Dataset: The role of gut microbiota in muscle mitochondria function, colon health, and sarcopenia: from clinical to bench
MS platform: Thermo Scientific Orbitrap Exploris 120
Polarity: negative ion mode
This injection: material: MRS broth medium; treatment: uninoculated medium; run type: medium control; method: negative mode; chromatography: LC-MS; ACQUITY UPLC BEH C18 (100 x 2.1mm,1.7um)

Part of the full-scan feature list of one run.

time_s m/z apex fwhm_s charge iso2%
281 1051.5 3.3e5 3 1 -
281 920.4 3.1e5 3 1 -
281 731.6 2.3e5 3 1 -
281 1097.0 2.0e5 2 - -
281 856.4 1.8e5 4 - -
281 855.7 1.6e5 4 - -
281 789.9 1.6e5 5 - -
281 1097.5 1.2e5 3 - -
281 698.6 1.0e5 4 - -
281 763.3 8.2e4 5 1 -
281 737.7 5.7e4 6 - -
281 601.1 4.9e4 7 - -
282 878.3 5.6e5 3 1 -
282 878.9 5.0e5 4 - -
282 704.3 2.9e5 3 - -
282 704.6 2.7e5 3 - -
282 789.3 2.2e5 4 1 -
282 1057.4 1.9e5 3 - -
282 704.9 1.6e5 9 - -
282 1133.0 1.3e5 3 - -
282 579.2 1.1e5 3 - -
282 776.8 8.9e4 3 - -
282 927.9 8.3e4 3 - -
282 843.9 5.7e4 5 - -
282 778.4 4.4e4 4 - -
282 758.3 3.8e5 4 1 -
282 322.0 2.1e5 3 - -
282 854.8 1.5e5 3 - -
282 758.9 1.4e5 3 1 -
282 746.9 1.3e5 4 - -
282 176.1 1.2e5 4 - -
282 1101.5 1.1e5 3 - -
282 1057.9 9.5e4 6 - -
282 352.1 9.2e4 3 - -
282 674.8 8.4e4 7 - -
282 149.0 7.1e4 36 - -
282 770.9 6.2e4 5 - -
282 659.7 4.3e4 3 - -
282 942.4 4.1e4 6 - -
283 821.4 4.7e5 3 1 -
283 821.9 3.7e5 3 1 -
283 515.3 3.4e5 3 - -
283 758.6 3.1e5 5 - -
283 746.4 2.3e5 5 - -
283 559.7 1.8e5 3 - -
283 471.7 1.7e5 3 - -
283 560.3 1.1e5 3 - -
283 855.3 1.1e5 3 - -
283 851.4 1.0e5 4 - -
283 807.3 7.8e4 7 - -
283 1036.9 6.1e4 3 - -
283 138.0 4.7e4 21 - -
284 1092.5 1.6e5 3 - -
284 621.8 1.6e5 4 - -
284 731.0 1.2e5 5 - -
284 622.3 6.3e4 6 - -
284 605.3 4.7e4 5 - -
284 618.7 2.3e5 3 - -
284 867.4 1.6e5 4 - -
284 159.0 1.4e5 3 - -
284 866.9 1.3e5 3 1 -
284 785.3 1.3e5 4 - -
284 717.6 1.3e5 3 - -
284 717.9 1.2e5 4 - -
284 827.4 1.0e5 3 - -
284 745.3 8.4e4 2 - -
284 875.9 8.3e4 7 - -
284 594.8 5.8e4 4 - -
284 401.1 5.5e4 16 - -
284 916.7 5.0e4 5 - -
284 782.7 4.7e4 3 - -
284 244.1 4.2e4 3 - -
285 255.2 4.4e5 7 1 -
285 677.4 2.5e5 3 - -
285 745.8 1.2e5 3 - -
285 619.1 1.0e5 5 - -
285 784.9 8.8e4 6 - -
285 794.4 8.3e4 10 - -
285 427.1 6.8e4 3 - -
285 613.3 6.4e4 5 - -
285 836.7 4.3e4 7 - -
286 405.1 8.6e5 5 1 -
286 314.9 9.6e4 3 - -
286 707.3 5.9e4 5 - -
286 525.1 5.3e4 3 - -
286 664.8 1.9e5 3 - -
286 951.9 8.0e4 6 - -
286 736.3 7.9e4 7 - -
286 665.3 7.6e4 7 - -
286 952.4 7.4e4 6 - -
286 918.5 3.9e4 6 - -
287 812.9 1.6e5 5 - -
287 894.9 8.0e4 4 - -
287 225.1 4.6e4 11 - -
288 870.8 2.0e5 3 1 -
288 871.3 1.7e5 3 - -
288 377.2 8.9e4 3 - -
288 983.5 6.1e4 5 - -
288 166.1 4.3e4 7 - -
288 317.1 9.2e5 7 1 -
288 156.1 8.4e5 5 1 -
288 73.0 5.1e5 39 - -
288 217.1 4.9e5 3 1 -
288 554.3 1.8e5 3 - -
288 891.4 1.5e5 5 1 -
288 1065.5 1.1e5 5 - -
288 902.9 1.0e5 3 - -
288 829.5 9.1e4 3 - -
288 481.3 6.7e4 4 - -
288 497.3 5.1e4 3 - -
289 521.3 1.7e6 5 1 5
289 347.2 9.5e5 4 1 -
289 695.4 8.8e5 5 1 -
289 271.1 5.7e5 9 - -
289 869.6 1.2e5 4 - -
289 793.4 1.2e5 6 - -
289 655.4 1.2e5 3 - -
289 581.3 1.0e5 3 - -
289 370.2 5.7e4 7 - -
289 477.2 5.5e4 7 - -
289 470.2 4.6e4 7 - -
290 967.5 3.1e5 5 1 -
290 815.4 1.3e5 6 - -
290 1141.6 6.8e4 3 - -
290 92.0 6.7e4 7 - -
290 491.3 4.2e4 4 - -
290 114.1 3.4e5 60 - -
290 692.3 1.4e5 3 - -
290 233.0 5.8e4 25 - -
290 1066.5 5.3e4 3 - -
291 641.3 1.8e5 7 1 -
291 151.1 4.0e4 12 - -
292 445.2 7.6e5 8 1 -
292 369.2 3.9e5 8 - -
292 717.3 2.4e5 8 1 -
292 739.3 1.4e5 3 - -
292 669.3 1.3e5 5 - -
292 220.1 1.2e5 13 - -
292 104.0 1.2e5 13 - -
292 669.8 1.0e5 3 - -
292 815.3 1.0e5 9 - -
292 913.4 9.3e4 6 1 -
292 989.5 8.1e4 4 - -
292 226.1 6.3e4 13 - -
292 161.0 1.3e6 40 - -
292 543.2 6.3e5 9 1 -
292 71.0 5.4e5 34 - -
292 176.1 4.7e5 9 - -
292 255.2 4.4e5 8 1 -
292 217.1 4.3e5 5 - -
292 280.1 2.8e5 9 - -
292 309.2 2.6e5 9 - -
292 469.2 2.4e5 8 - -
292 117.0 1.9e5 37 - -
292 167.0 1.8e5 39 - -
292 467.2 1.6e5 5 - -
292 278.1 1.5e5 7 - -
292 159.0 1.4e5 3 - -
292 188.1 1.2e5 11 - -
292 211.1 8.8e4 8 - -
292 105.0 8.7e4 26 - -
292 126.0 8.4e4 22 - -
292 206.1 6.9e4 6 - -
292 207.1 5.7e4 14 - -
292 244.1 5.5e4 9 - -
292 243.1 4.4e4 6 - -
293 177.0 1.6e6 48 1 -
293 179.1 1.3e6 27 1 -
293 325.2 8.6e5 4 1 21
293 319.1 5.7e5 4 - -
293 154.1 4.6e5 6 - -
293 195.1 4.3e5 9 - -
293 292.1 3.7e5 9 - -
293 293.1 3.7e5 7 - -
293 565.2 2.5e5 4 - -
293 165.0 2.5e5 9 - -
293 316.1 2.1e5 9 - -
293 391.0 2.0e5 13 - -
293 548.3 1.8e5 5 1 -
293 524.2 1.8e5 3 - -
293 266.1 1.7e5 12 - -
293 369.1 1.7e5 10 - -
293 313.1 1.5e5 3 - -
293 172.1 1.2e5 21 - -
293 224.2 1.1e5 5 - -
293 341.2 1.1e5 5 - -
293 187.1 8.7e4 15 - -
293 171.1 8.6e4 21 - -
293 534.3 6.6e4 8 - -
293 103.0 6.4e4 38 - -
293 1087.5 4.6e4 3 - -
294 227.1 1.9e5 6 - -
294 265.1 1.9e5 7 - -
294 641.1 1.8e5 7 1 -
294 118.1 1.8e5 17 - -
294 250.1 1.2e5 9 - -
294 83.0 9.1e4 19 - -
294 323.1 7.7e4 6 - -
294 415.1 7.5e4 11 - -
294 140.0 7.3e4 17 - -
294 837.2 7.1e4 8 - -
294 487.2 6.8e4 6 - -
294 189.1 6.4e4 11 - -
294 182.0 6.4e4 5 - -
294 667.4 5.7e4 3 - -
294 197.0 5.0e4 6 - -
294 565.2 2.1e5 8 - -
294 281.2 1.2e5 10 - -
294 284.3 6.9e4 30 - -
294 212.1 6.6e4 9 - -
294 761.1 6.5e4 6 - -
294 587.1 5.9e4 7 - -
294 859.2 3.9e4 3 - -
295 685.1 7.9e4 7 - -
295 413.0 7.9e4 5 - -
295 184.1 4.2e4 17 - -
296 293.1 3.2e5 11 - -
296 663.1 1.3e5 7 - -
296 597.3 4.8e4 3 - -
296 576.3 4.3e4 4 - -
296 467.0 1.5e5 8 - -
296 489.0 1.3e5 12 - -
296 633.4 7.1e4 3 - -
297 159.0 1.3e5 5 - -
297 413.0 6.5e4 13 - -
298 186.1 5.8e4 36 - -
298 685.1 5.2e4 5 - -
298 609.0 4.7e4 12 - -
298 136.0 3.9e4 5 - -
298 194.9 4.2e5 23 - -
299 255.2 4.1e5 63 - -
299 115.0 1.4e5 9 - -
299 335.2 1.4e5 7 - -
299 587.0 8.8e4 10 - -
299 511.0 7.4e4 8 - -
299 386.3 6.5e4 7 - -
300 161.0 1.0e6 3 - -
300 194.0 1.0e5 10 - -
300 144.1 8.4e4 6 - -
300 319.1 6.2e4 5 - -
300 168.1 4.8e4 22 - -
300 433.1 4.3e4 18 - -
301 384.2 7.1e4 3 - -
302 159.0 1.2e5 7 - -
302 161.0 1.0e6 4 - -
302 239.0 5.5e4 24 - -
303 506.3 4.3e4 3 - -
304 283.3 2.5e5 20 - -
304 102.0 1.4e5 44 - -
304 269.2 1.2e5 7 - -
304 297.2 1.0e5 7 - -
304 215.1 6.9e4 4 - -
304 427.1 5.0e4 21 - -
304 435.2 1.6e5 2 1 -
306 90.0 3.6e5 47 - -
306 435.2 3.5e5 3 1 -
306 533.2 1.1e5 3 - -
306 125.0 1.0e5 62 - -
306 205.0 7.7e4 26 - -
306 108.0 5.0e4 17 - -
306 281.2 9.8e4 9 - -
306 434.9 5.0e4 17 - -
306 234.0 3.9e4 22 - -
307 161.0 1.1e6 8 - -
307 396.9 4.2e4 18 - -
308 115.0 1.3e5 6 - -
308 110.0 1.1e5 50 - -
308 153.1 5.5e4 32 - -
308 163.1 4.0e4 15 - -
308 124.0 5.9e5 42 - -
308 463.3 1.9e5 3 - -
308 456.8 6.1e4 15 - -
308 379.1 4.7e4 13 - -
309 314.9 1.4e5 22 - -
309 391.0 6.9e4 3 - -
309 127.0 4.6e4 19 - -
309 166.0 4.3e4 21 - -
309 356.9 3.9e4 18 - -
310 385.0 1.6e5 10 - -
310 236.9 1.4e5 22 - -
310 239.1 6.1e4 10 - -
310 311.0 5.7e4 28 - -
310 384.0 4.9e4 9 - -
310 151.1 4.5e4 22 - -
310 254.9 2.6e5 16 - -
310 216.9 2.0e5 27 - -
310 502.9 6.2e4 6 - -
310 318.9 4.2e4 15 - -
311 373.0 8.5e5 5 - -
311 390.1 1.0e5 24 - -
311 269.2 1.0e5 5 - -
311 123.1 8.1e4 33 - -
311 391.0 7.9e4 5 - -
311 157.1 5.8e4 5 - -
311 491.3 4.8e4 7 - -
311 376.1 4.2e4 23 - -
312 330.9 1.1e5 13 - -
312 415.0 6.1e4 5 - -
312 291.1 1.6e5 11 - -
312 204.1 4.9e4 34 - -
312 251.0 4.5e4 17 - -
313 174.9 1.5e6 16 - -
313 252.9 4.4e5 14 - -
313 337.0 2.1e5 20 1 -
313 198.9 1.7e5 27 1 -
313 247.0 1.4e5 18 - -
313 215.1 9.9e4 14 - -
313 115.0 9.3e4 3 - -
313 156.1 8.9e4 5 - -
313 439.1 4.3e4 13 - -
313 211.1 4.2e4 7 - -
314 373.0 1.2e6 10 1 6
314 294.0 8.1e5 19 - -
314 234.9 7.8e5 14 1 -
314 190.0 6.7e5 23 - -
314 312.9 2.1e5 14 - -
314 277.0 1.3e5 16 - -
314 336.0 6.8e4 7 - -
314 127.0 4.2e4 5 - -
314 372.0 2.6e5 16 - -
314 293.2 1.5e5 7 - -
314 451.0 9.3e4 11 1 -
314 361.0 6.8e4 3 - -
314 271.1 5.1e4 10 - -
315 502.9 9.5e4 10 - -
315 178.1 6.0e4 14 - -
315 245.1 3.9e4 5 - -
316 115.0 9.1e4 4 - -
316 253.9 5.2e4 14 - -
316 280.1 1.1e5 12 1 -
316 156.1 7.5e4 38 - -
316 211.1 5.1e4 3 - -
317 361.0 9.0e4 3 1 -
317 278.1 7.5e4 9 - -
317 260.9 7.3e4 18 - -
317 269.2 6.7e4 32 - -
317 376.1 4.0e4 5 - -
317 344.2 3.9e4 8 - -
319 132.0 4.1e5 19 - -
319 298.9 6.4e4 20 - -
319 189.1 5.0e4 27 - -
319 348.9 4.3e4 14 - -
319 335.1 7.5e4 7 - -
319 278.1 7.3e4 10 - -
319 272.9 6.0e4 16 - -
319 319.1 6.0e4 10 - -
319 211.1 5.7e4 14 - -
319 222.1 4.3e4 27 - -
319 480.8 4.1e4 14 - -
319 391.0 4.1e4 10 - -
320 146.0 4.2e5 19 - -
320 176.1 3.0e5 16 - -
320 293.2 1.9e5 6 - -
320 291.1 7.5e4 5 - -
320 405.1 5.3e4 3 - -
320 310.2 4.6e4 16 - -
320 282.0 4.1e4 27 - -
321 326.1 9.8e4 22 - -
321 115.0 7.9e4 4 - -
321 185.1 4.8e4 16 - -
321 202.1 9.8e4 21 - -
322 309.2 1.9e5 38 - -
322 315.0 1.5e5 16 - -
323 361.0 1.1e5 8 - -
323 319.1 5.5e4 6 - -
323 154.1 1.6e5 16 - -
323 301.0 9.7e4 27 - -
323 188.1 9.4e4 11 - -
323 305.0 4.9e4 12 - -
323 365.0 4.3e4 13 - -
324 283.0 1.5e5 32 1 -
324 236.1 6.4e4 25 - -
324 238.1 5.6e4 34 - -
324 224.2 5.4e4 27 - -
325 336.9 3.2e5 25 1 18
325 208.9 5.6e4 27 - -
325 155.0 3.7e5 46 - -
325 197.0 1.6e5 23 - -
325 232.9 1.2e5 23 - -
325 335.9 8.7e4 24 - -
325 227.1 6.3e4 21 - -
328 283.3 2.0e5 11 - -
329 221.1 1.1e5 4 - -
333 256.2 5.9e4 9 - -
333 283.3 1.9e5 6 1 -
336 418.9 8.8e4 30 1 -
337 284.3 4.2e4 6 - -
339 246.1 4.5e4 3 - -
341 281.2 6.5e4 14 - -
342 283.3 2.1e5 12 - -
342 119.0 1.3e5 8 - -
345 284.3 4.0e4 4 - -
349 327.2 4.4e4 7 - -
352 106.0 6.3e4 5 - -
352 297.2 4.2e4 11 1 14
353 269.2 4.1e4 7 - -
355 293.2 1.2e5 16 - -
356 256.2 7.0e4 21 - -
